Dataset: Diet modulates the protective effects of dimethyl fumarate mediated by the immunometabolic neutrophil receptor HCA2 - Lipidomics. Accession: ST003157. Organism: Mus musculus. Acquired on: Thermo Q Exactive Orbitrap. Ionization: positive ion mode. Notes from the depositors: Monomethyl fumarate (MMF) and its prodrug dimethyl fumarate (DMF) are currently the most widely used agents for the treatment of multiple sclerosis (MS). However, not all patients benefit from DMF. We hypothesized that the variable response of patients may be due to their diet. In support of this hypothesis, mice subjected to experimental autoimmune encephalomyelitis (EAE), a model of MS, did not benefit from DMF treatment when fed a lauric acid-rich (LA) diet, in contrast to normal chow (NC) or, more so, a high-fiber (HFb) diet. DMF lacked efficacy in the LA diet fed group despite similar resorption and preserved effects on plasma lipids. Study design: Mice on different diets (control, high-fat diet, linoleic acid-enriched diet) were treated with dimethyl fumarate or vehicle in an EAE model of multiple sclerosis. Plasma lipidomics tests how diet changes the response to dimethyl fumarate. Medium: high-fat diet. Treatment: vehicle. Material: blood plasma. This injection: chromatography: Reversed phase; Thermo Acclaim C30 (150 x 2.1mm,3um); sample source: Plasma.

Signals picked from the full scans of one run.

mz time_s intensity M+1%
838.561 345 4.1e5 -
866.321 345 3.5e5 83
888.585 345 3.3e5 55
480.278 345 3.2e5 -
846.567 345 2.6e5 -
794.534 345 2.5e5 -
986.647 345 2.5e5 124
1169.426 345 2.3e5 118
928.280 345 2.3e5 -
1228.798 345 2.3e5 -
915.604 345 2.1e5 -
891.577 345 2.0e5 -
1124.727 345 1.8e5 103
1183.428 345 1.8e5 -
860.068 345 1.8e5 -
1154.078 345 1.7e5 -
897.570 345 1.7e5 -
651.401 348 1.9e6 41
1128.735 348 6.3e5 72
855.314 348 4.7e5 84
903.591 348 4.0e5 93
942.955 348 3.6e5 -
881.578 348 3.6e5 67
910.345 348 3.6e5 -
870.572 348 3.5e5 -
877.327 348 3.5e5 47
1184.437 348 3.4e5 -
833.050 348 3.4e5 -
822.043 348 3.1e5 -
599.465 348 2.9e5 -
1140.411 348 2.8e5 -
878.082 348 2.8e5 69
891.828 348 2.6e5 -
1001.322 348 2.4e5 -
859.817 348 2.3e5 -
1198.777 348 2.2e5 163
1243.807 348 2.2e5 -
867.076 348 2.2e5 83
1153.743 348 2.0e5 114
1080.702 348 1.7e5 120
606.450 350 4.4e6 34
697.659 350 3.9e6 -
321.315 350 2.1e6 -
673.529 350 1.7e6 37
628.432 350 9.3e5 31
772.550 350 7.1e5 43
695.511 350 5.8e5 34
833.804 350 3.8e5 -
892.584 350 3.6e5 80
892.837 350 3.4e5 57
1344.765 350 3.2e5 67
1184.101 350 3.2e5 71
1213.788 350 3.0e5 40
888.334 350 2.9e5 85
800.784 350 2.9e5 -
1199.782 350 2.8e5 -
1184.771 350 2.7e5 -
457.961 350 1.9e5 -
910.849 350 1.9e5 -
1111.060 350 1.8e5 -
932.358 350 1.8e5 -
1075.371 350 1.8e5 -
649.661 353 4.9e5 -
1047.025 353 3.1e5 -
899.841 353 2.5e5 -
1140.746 353 2.5e5 -
1155.421 353 2.3e5 -
859.061 353 2.1e5 98
921.353 353 2.1e5 90
1096.049 353 1.8e5 101
1154.414 353 1.7e5 132
848.811 353 1.7e5 -
602.416 355 2.3e6 33
665.497 355 6.5e5 -
990.670 355 5.6e5 -
855.566 355 4.3e5 73
877.578 355 3.8e5 -
1076.040 355 2.8e5 -
562.423 355 1.8e5 -
871.077 355 1.7e5 -
844.558 357 5.1e5 57
844.307 357 4.2e5 98
866.571 357 4.1e5 -
822.541 357 4.0e5 64
778.519 357 3.7e5 -
789.024 357 3.5e5 -
811.037 357 3.0e5 151
1075.706 357 3.0e5 59
844.057 357 3.0e5 -
866.824 357 2.8e5 -
1140.075 357 2.1e5 57
848.555 357 1.9e5 -
1090.381 357 1.9e5 101
927.945 357 1.8e5 -
822.295 359 5.7e5 65
811.288 359 4.8e5 73
1046.020 359 2.8e5 176
801.539 359 2.0e5 -
1095.711 359 1.7e5 91
1031.680 361 5.9e5 56
1032.015 361 5.3e5 -
833.552 361 5.2e5 52
800.281 361 4.9e5 46
833.301 361 4.3e5 59
789.275 361 4.2e5 62
800.030 361 2.9e5 80
767.262 361 2.9e5 -
1047.361 361 2.4e5 98
1060.696 361 2.2e5 162
1016.670 362 4.2e5 98
789.526 362 3.9e5 53
778.269 362 3.8e5 -
1032.349 362 3.4e5 98
1370.783 362 2.0e5 84
745.249 362 2.0e5 -
1007.997 362 1.8e5 45
993.657 362 1.7e5 -
1081.373 362 1.7e5 98
632.466 364 5.5e5 41
778.018 364 2.8e5 64
756.507 364 2.4e5 -
767.011 364 2.2e5 -
1226.812 365 1.9e5 76
1231.765 365 1.9e5 85
949.633 367 1.7e5 -
780.556 368 9.8e5 46
1002.664 368 7.2e5 -
1017.340 368 5.9e5 59
987.320 368 5.3e5 -
1031.345 368 3.6e5 -
1033.023 368 2.8e5 30
475.298 368 2.7e5 33
1033.694 368 1.8e5 -
756.004 368 1.7e5 52
1008.334 368 1.7e5 -
1017.005 370 7.1e5 50
1002.999 370 4.6e5 67
767.513 370 2.7e5 64
756.256 370 2.3e5 41
1033.358 370 2.2e5 -
778.771 371 2.2e5 -
745.500 371 1.8e5 -
468.384 371 1.8e5 37
972.979 373 9.5e5 -
702.509 373 9.0e5 43
987.655 373 8.7e5 -
973.314 373 7.3e5 -
987.989 373 7.1e5 53
957.969 373 5.4e5 -
1001.995 373 5.0e5 163
1003.336 373 3.6e5 110
1018.685 373 3.0e5 -
767.765 373 1.8e5 87
978.984 373 1.7e5 -
661.529 374 7.5e5 40
776.580 376 3.0e5 54
606.477 376 2.3e5 36
683.511 376 2.1e5 44
774.566 378 8.0e5 47
958.304 378 7.7e5 93
972.644 378 5.2e5 93
988.324 378 4.4e5 92
973.985 378 3.9e5 98
806.573 378 2.8e5 51
699.545 378 2.3e5 -
1004.343 378 1.9e5 -
752.525 379 5.0e5 53
943.294 379 4.9e5 145
974.993 379 1.7e5 -
725.561 381 6.1e5 48
428.389 381 4.6e5 29
446.400 381 3.0e5 34
944.635 383 3.2e5 53
959.982 383 2.9e5 -
914.947 383 2.7e5 -
850.254 383 2.6e5 82
686.184 384 4.8e5 57
928.618 384 4.5e5 155
1138.759 384 4.4e5 80
959.646 384 3.9e5 19
1159.687 384 3.5e5 80
1143.713 384 2.9e5 73
945.307 384 2.4e5 -
1358.783 386 4.2e5 70
929.623 386 3.4e5 85
1380.764 386 2.4e5 71
691.540 387 1.1e6 37
913.943 387 4.3e5 123
944.971 387 3.3e5 20
713.522 387 2.5e5 43
1371.810 389 1.7e5 81
576.467 390 9.6e5 38
620.431 390 5.8e5 35
800.525 390 5.3e5 48
626.217 390 2.8e5 54
687.545 390 2.7e5 38
598.449 392 3.4e5 38
915.284 393 2.1e5 94
592.471 394 9.5e5 33
899.267 394 2.9e5 146
885.261 394 2.7e5 40
884.592 394 2.4e5 72
717.556 399 3.2e6 43
594.450 399 2.2e6 35
828.556 399 1.5e6 54
739.538 399 8.2e5 45
616.433 399 4.1e5 35
850.539 399 1.9e5 55
447.345 401 3.6e5 29
567.439 401 2.6e5 40
566.455 402 1.5e6 33
884.926 402 3.1e5 37
620.493 402 2.8e5 49
588.437 402 2.1e5 39
1261.766 404 3.5e5 77
1283.747 404 2.0e5 72
878.571 405 5.6e5 62
469.329 405 3.5e5 33
728.523 407 1.4e6 46
693.528 407 1.8e5 45
643.419 407 1.7e5 34
832.514 408 3.8e5 50
1247.758 408 2.1e5 78
824.579 413 1.1e6 -
802.595 413 5.9e5 -
817.643 413 5.0e5 45
806.887 413 3.2e5 -
807.221 413 2.2e5 -
734.476 413 1.7e5 -
1001.689 413 1.7e5 88
697.525 415 7.9e6 43
772.549 415 5.2e6 47
794.530 415 1.2e6 44
469.365 415 8.9e5 34
512.467 415 7.6e5 36
623.503 415 5.6e5 -
900.559 415 3.2e5 50
915.742 415 2.7e5 67
905.515 415 2.5e5 54
782.501 415 2.3e5 -
713.499 415 2.3e5 41
979.672 415 2.2e5 82
800.519 417 1.8e6 47
765.513 417 8.2e5 43
822.563 417 5.7e5 -
868.508 417 3.3e5 48
791.876 417 3.1e5 133
638.451 417 3.0e5 -
833.501 417 2.9e5 40
901.488 417 2.4e5 38
657.533 417 1.9e5 -
1518.857 417 1.8e5 -
969.475 417 1.7e5 66
1474.840 419 5.0e5 63
1491.867 419 2.8e5 95
1496.820 419 2.7e5 92
810.527 419 2.6e5 -
784.586 419 2.3e5 50
1231.741 420 1.0e6 77
777.870 420 3.3e5 -
783.595 420 2.7e5 -
788.546 420 2.5e5 -
1536.880 420 1.8e5 40
766.565 420 1.7e5 -
1210.811 422 2.4e6 83
1215.767 422 2.0e6 73
521.380 422 5.1e5 -
777.200 422 4.2e5 45
792.549 422 4.0e5 -
1252.834 422 3.4e5 -
823.567 422 2.8e5 -
1227.810 422 2.3e5 -
961.527 422 2.2e5 -
1474.719 422 1.7e5 -
1394.774 425 7.9e6 75
1389.819 425 6.6e6 67
678.506 425 3.3e6 41
608.464 425 3.3e6 37
1416.755 425 1.7e6 74
599.502 425 1.3e6 44
944.537 425 9.5e5 60
630.446 425 8.7e5 -
719.873 425 7.8e5 101
1484.743 425 6.2e5 92
700.487 425 6.0e5 -
1354.781 425 5.7e5 65
892.523 425 4.8e5 44
881.513 425 3.8e5 62
1501.731 425 2.7e5 64
913.628 425 2.5e5 -
957.658 425 2.5e5 101
846.562 425 2.4e5 -
1761.758 425 1.8e5 -
876.549 426 1.1e7 56
826.534 426 9.3e6 52
705.552 426 6.4e6 45
798.563 426 3.9e6 47
727.534 426 1.6e6 22
894.521 426 1.1e6 55
820.545 426 9.3e5 50
748.548 426 5.4e5 -
747.849 426 4.9e5 152
927.500 426 4.9e5 56
762.527 426 4.9e5 121
842.509 426 4.3e5 78
1070.649 426 4.2e5 -
743.568 426 2.8e5 -
1063.477 426 2.4e5 -
791.527 429 2.8e6 46
874.555 429 2.2e6 55
1424.090 429 1.5e6 78
664.466 429 1.2e6 32
739.513 429 1.2e6 48
683.547 429 7.6e5 47
896.536 429 7.5e5 48
808.517 429 7.4e5 47
1503.085 429 7.3e5 60
494.565 429 5.7e5 -
1527.083 429 5.3e5 105
1068.542 429 3.0e5 -
995.489 429 3.0e5 -
850.534 429 2.8e5 62
935.645 429 2.3e5 99
941.518 429 2.0e5 -
663.453 429 1.7e5 -
704.521 432 3.6e6 47
1169.714 432 1.1e6 66
859.514 432 7.7e5 31
719.568 432 6.4e5 51
1191.696 432 4.5e5 71
781.496 432 4.3e5 -
741.550 432 3.0e5 -
750.503 432 2.8e5 55
843.657 432 2.3e5 -
656.461 432 2.3e5 -
1478.071 432 2.2e5 -
1430.835 435 1.2e6 75
634.480 435 9.6e5 32
1153.718 435 8.2e5 61
726.503 435 8.2e5 -
1452.816 435 7.2e5 79
1105.695 435 6.1e5 -
693.526 435 5.4e5 -
733.173 435 3.5e5 142
958.623 435 2.3e5 86
734.177 435 1.8e5 -
716.521 435 1.8e5 -
776.519 437 1.1e7 48
844.506 437 1.6e6 48
728.520 437 9.8e5 -
792.492 437 5.1e5 -
694.526 437 4.4e5 -
1398.807 437 4.1e5 -
796.583 437 3.9e5 -
829.679 439 4.6e5 -
1068.731 439 2.6e5 154
1091.748 439 2.1e5 -
770.563 439 2.0e5 -
718.498 441 6.0e5 83
812.520 441 4.0e5 -
801.646 441 2.5e5 -
774.563 443 8.9e6 55
630.445 443 4.4e6 44
796.545 443 1.8e6 52
988.523 443 9.7e5 66
1607.079 443 7.2e5 -
889.616 443 7.1e5 38
703.822 443 5.8e5 117
1554.103 443 4.6e5 -
590.479 443 4.4e5 -
733.842 443 4.2e5 -
839.599 443 4.2e5 -
934.552 443 4.0e5 -
1046.720 443 3.9e5 113
803.660 443 3.7e5 44
920.536 445 6.5e6 59
870.521 445 5.8e6 48
1632.093 445 4.2e6 119
1611.115 445 3.8e6 -
1582.077 445 3.8e6 83
1561.099 445 3.4e6 -
868.522 445 2.5e6 67
1682.109 445 2.5e6 114
1660.129 445 2.2e6 103
818.508 445 2.1e6 48
937.526 445 1.2e6 -
887.511 445 1.1e6 42
777.591 445 8.5e5 62
1242.323 445 7.4e5 136
1217.312 445 7.4e5 131
910.506 445 6.3e5 49
1411.001 445 5.8e5 -
860.491 445 5.6e5 60
850.591 445 5.5e5 -
1700.085 445 5.3e5 -
762.505 445 5.2e5 -
1056.511 445 4.8e5 67
1650.067 445 4.8e5 -
793.477 445 4.2e5 -
573.486 445 3.3e5 -
